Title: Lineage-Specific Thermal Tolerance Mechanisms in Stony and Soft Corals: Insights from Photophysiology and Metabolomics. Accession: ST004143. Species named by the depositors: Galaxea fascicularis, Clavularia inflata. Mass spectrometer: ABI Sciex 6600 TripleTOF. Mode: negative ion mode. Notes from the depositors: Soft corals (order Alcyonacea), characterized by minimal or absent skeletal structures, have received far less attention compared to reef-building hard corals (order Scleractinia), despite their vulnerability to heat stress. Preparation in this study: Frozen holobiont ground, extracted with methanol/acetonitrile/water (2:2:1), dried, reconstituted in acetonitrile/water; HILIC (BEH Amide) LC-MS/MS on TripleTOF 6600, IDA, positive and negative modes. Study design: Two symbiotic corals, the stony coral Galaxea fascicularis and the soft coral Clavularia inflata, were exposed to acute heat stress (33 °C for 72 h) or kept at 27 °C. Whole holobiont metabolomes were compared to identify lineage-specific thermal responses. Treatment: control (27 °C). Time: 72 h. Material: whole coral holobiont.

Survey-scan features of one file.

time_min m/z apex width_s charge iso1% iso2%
0.12 92.025 2.2e7 4 - - -
0.13 85.004 9.6e7 5 - - -
0.13 83.025 1.9e7 4 - - -
0.17 83.025 2.0e7 3 - - -
0.18 126.971 2.7e7 4 - - -
0.18 92.025 2.3e7 3 - - -
0.19 85.004 9.7e7 2 - - -
0.24 85.004 1.1e8 13 - - -
0.25 92.025 2.3e7 5 - - -
0.25 83.025 2.2e7 7 - - -
0.30 92.025 2.3e7 3 - - -
0.32 126.971 2.5e7 8 - - -
0.32 415.393 1.6e7 3 - - -
0.33 440.059 9.0e7 3 2 36 -
0.33 413.893 7.7e7 3 - - -
0.33 282.070 7.6e7 3 2 24 -
0.33 441.057 7.4e7 3 2 39 -
0.33 332.347 7.2e7 3 3 47 -
0.33 331.681 6.7e7 3 3 40 -
0.33 414.891 6.5e7 3 - - -
0.33 283.068 5.4e7 3 2 26 -
0.33 412.894 5.0e7 3 - - -
0.33 333.012 4.4e7 3 3 35 -
0.33 439.060 4.2e7 3 2 36 -
0.33 114.926 4.1e7 3 - - -
0.33 415.890 4.0e7 3 - - -
0.33 442.055 3.7e7 3 2 38 -
0.33 331.016 2.9e7 3 3 36 -
0.33 333.678 1.7e7 3 - - -
0.33 416.888 1.7e7 3 - - -
0.33 414.395 1.6e7 3 - - -
0.33 411.896 1.6e7 3 - - -
0.34 254.109 2.3e7 2 2 26 -
0.35 235.073 1.8e9 3 1 11 1
0.35 293.078 2.7e8 3 1 13 -
0.35 476.982 1.9e8 3 1 18 68
0.35 474.985 1.2e8 3 1 16 -
0.35 260.068 7.1e7 3 - - -
0.35 510.943 6.4e7 3 1 17 92
0.35 480.976 4.5e7 3 - - -
0.35 508.946 3.4e7 3 - - -
0.35 780.274 3.0e7 3 1 40 -
0.35 514.937 2.6e7 3 - - -
0.35 263.068 2.0e7 3 - - -
0.35 736.248 1.9e7 3 - - -
0.35 379.115 1.6e7 3 - - -
0.36 223.036 7.6e8 3 1 9 1
0.36 148.953 2.9e8 3 - - -
0.36 215.056 2.4e8 3 1 10 2
0.36 486.152 1.5e8 3 1 26 4
0.36 269.078 1.3e8 3 1 12 -
0.36 340.104 7.5e7 2 1 17 -
0.36 137.036 7.4e7 3 - - -
0.36 221.057 7.1e7 3 1 9 -
0.36 611.200 6.8e7 3 1 28 9
0.36 179.046 4.3e7 3 - - -
0.36 326.088 2.7e7 3 - - -
0.36 452.120 2.1e7 3 - - -
0.36 165.031 1.6e7 3 - - -
0.36 361.104 1.5e7 3 - - -
0.38 232.073 2.6e8 5 1 12 -
0.38 212.057 2.0e8 3 1 10 -
0.38 158.912 7.8e7 3 - - -
0.38 201.041 7.1e7 3 - - -
0.38 160.912 7.0e7 3 - - -
0.38 248.057 5.0e7 3 1 12 -
0.38 308.089 4.2e7 3 - - -
0.38 298.093 3.1e7 3 - - -
0.38 198.041 2.7e7 3 - - -
0.38 363.120 2.3e7 4 - - -
0.38 357.120 2.3e7 5 1 16 -
0.38 438.152 2.0e7 3 - - -
0.38 252.051 1.9e7 3 - - -
0.38 294.073 1.8e7 3 - - -
0.38 167.035 1.6e7 3 - - -
0.38 471.251 1.6e7 3 - - -
0.38 216.034 1.5e7 3 - - -
0.38 186.031 1.5e7 5 - - -
0.39 421.227 1.1e9 2 1 23 3
0.39 170.046 6.8e8 3 1 8 -
0.39 394.126 4.3e8 3 1 19 4
0.39 140.035 2.4e8 3 1 7 -
0.39 124.004 2.1e8 3 1 5 -
0.39 434.121 1.0e8 3 1 23 -
0.39 339.120 7.3e7 3 1 14 -
0.39 391.115 6.3e7 3 1 22 -
0.39 156.067 5.1e7 3 - - -
0.39 349.104 2.5e7 4 1 21 -
0.39 284.078 2.5e7 4 - - -
0.39 218.046 2.4e7 3 - - -
0.39 191.046 2.3e7 3 - - -
0.39 420.141 2.0e7 7 1 36 -
0.39 321.211 1.9e7 2 - - -
0.39 238.036 1.8e7 3 - - -
0.39 380.110 1.8e7 3 - - -
0.40 209.057 2.7e9 3 1 9 1
0.40 265.148 1.3e9 3 1 12 4
0.40 293.179 4.0e8 3 1 16 -
0.40 180.030 3.1e8 4 1 7 -
0.40 226.072 1.8e8 3 1 12 1
0.40 477.305 8.3e7 2 1 29 -
0.40 182.046 5.4e7 4 1 11 -
0.40 253.083 4.4e7 3 - - -
0.40 328.130 3.5e7 3 1 20 -
0.40 309.174 3.1e7 2 1 14 -
0.40 493.336 3.1e7 2 - - -
0.40 491.321 2.5e7 2 - - -
0.40 126.020 2.3e7 3 - - -
0.40 417.142 2.2e7 2 - - -
0.40 210.054 2.2e7 3 - - -
0.40 136.004 2.1e7 4 - - -
0.40 395.110 1.8e7 3 - - -
0.40 473.156 1.6e7 3 - - -
0.40 282.969 1.5e7 3 - - -
0.40 479.321 1.5e7 2 - - -
0.41 112.040 8.4e8 2 1 7 1
0.41 189.067 2.6e8 4 1 11 -
0.41 233.057 1.1e8 5 1 13 -
0.41 233.085 1.0e8 3 1 12 -
0.41 234.077 9.7e7 4 - - -
0.41 214.072 9.4e7 4 1 12 -
0.41 184.062 8.9e7 3 - - -
0.41 195.041 7.2e7 4 1 12 -
0.41 283.120 6.0e7 3 1 17 -
0.41 454.136 1.8e7 3 - - -
0.41 307.094 1.8e7 3 - - -
0.41 206.046 1.7e7 6 - - -
0.42 279.099 2.1e8 5 1 15 2
0.42 154.051 1.9e8 5 1 7 -
0.42 207.041 8.8e7 4 1 10 23
0.42 323.089 7.5e7 5 1 15 -
0.42 254.067 3.9e7 3 - - -
0.42 320.089 3.1e7 3 - - -
0.42 401.245 2.8e7 3 1 24 -
0.42 98.025 2.6e7 2 - - -
0.42 205.062 2.3e7 7 - - -
0.42 89.024 1.6e7 5 - - -
0.42 175.051 1.5e7 3 - - -
0.43 166.051 1.0e9 5 1 9 1
0.43 121.012 1.3e8 5 1 4 6
0.43 139.040 1.2e8 5 1 8 -
0.43 126.905 1.1e8 3 - - -
0.43 92.014 8.5e7 3 1 7 -
0.43 92.998 6.9e7 5 - - -
0.43 162.056 6.3e7 5 1 10 -
0.43 203.083 6.2e7 4 1 14 -
0.43 295.094 5.0e7 5 1 13 -
0.43 353.215 3.4e7 3 1 20 -
0.43 213.041 2.3e7 3 - - -
0.43 350.136 1.9e7 3 - - -
0.43 95.014 1.6e7 5 - - -
0.43 306.073 1.6e7 3 - - -
0.43 564.184 1.6e7 3 - - -
0.43 366.131 1.6e7 3 - - -
0.43 220.062 1.5e7 5 - - -
0.44 325.184 1.1e9 3 1 20 4
0.44 339.200 4.0e8 3 1 20 4
0.44 247.072 6.5e7 4 1 12 -
0.44 113.044 6.4e7 4 1 8 -
0.44 417.211 4.8e7 3 1 22 -
0.44 277.148 2.8e7 4 2 20 -
0.44 275.104 2.0e7 4 - - -
0.45 311.169 1.1e9 3 1 18 4
0.45 177.067 6.2e8 3 1 10 -
0.45 487.184 8.3e7 3 1 28 6
0.45 331.061 4.7e7 3 1 17 -
0.45 151.999 2.6e7 4 - - -
0.45 186.041 1.8e7 3 - - -
0.45 388.115 1.7e7 4 1 18 -
0.45 236.068 1.5e7 3 - - -
0.45 439.136 1.5e7 5 - - -
0.45 111.009 1.5e7 5 - - -
0.46 297.153 3.9e8 3 1 17 5
0.46 150.056 1.1e8 3 1 8 -
0.46 108.009 3.8e7 4 - - -
0.46 433.137 2.7e7 6 1 21 -
0.46 80.965 2.2e7 3 - - -
0.46 276.088 2.0e7 3 - - -
0.47 208.078 1.3e8 3 2 21 -
0.47 194.046 3.9e7 3 - - -
0.47 126.971 1.7e7 11 - - -
0.47 323.169 1.7e7 3 - - -
0.49 174.031 8.1e7 3 1 8 -
0.49 136.040 3.9e7 3 - - -
0.49 330.208 2.2e7 4 1 26 -
0.50 122.996 7.4e8 3 1 5 -
0.50 133.004 7.2e8 3 1 7 -
0.50 163.051 2.2e8 3 1 8 -
0.50 165.031 1.2e8 3 1 8 -
0.50 763.269 2.6e7 3 1 36 -
0.50 138.020 1.9e7 7 - - -
0.50 774.285 1.8e7 3 1 40 -
0.50 308.946 1.7e7 3 - - -
0.51 394.126 3.3e8 3 1 19 3
0.51 227.056 1.4e8 3 1 11 -
0.51 194.062 1.2e8 3 2 18 -
0.51 237.088 1.1e8 5 1 13 -
0.51 348.084 9.4e7 3 1 16 -
0.51 80.965 8.0e7 3 - - -
0.51 209.021 4.9e7 5 - - -
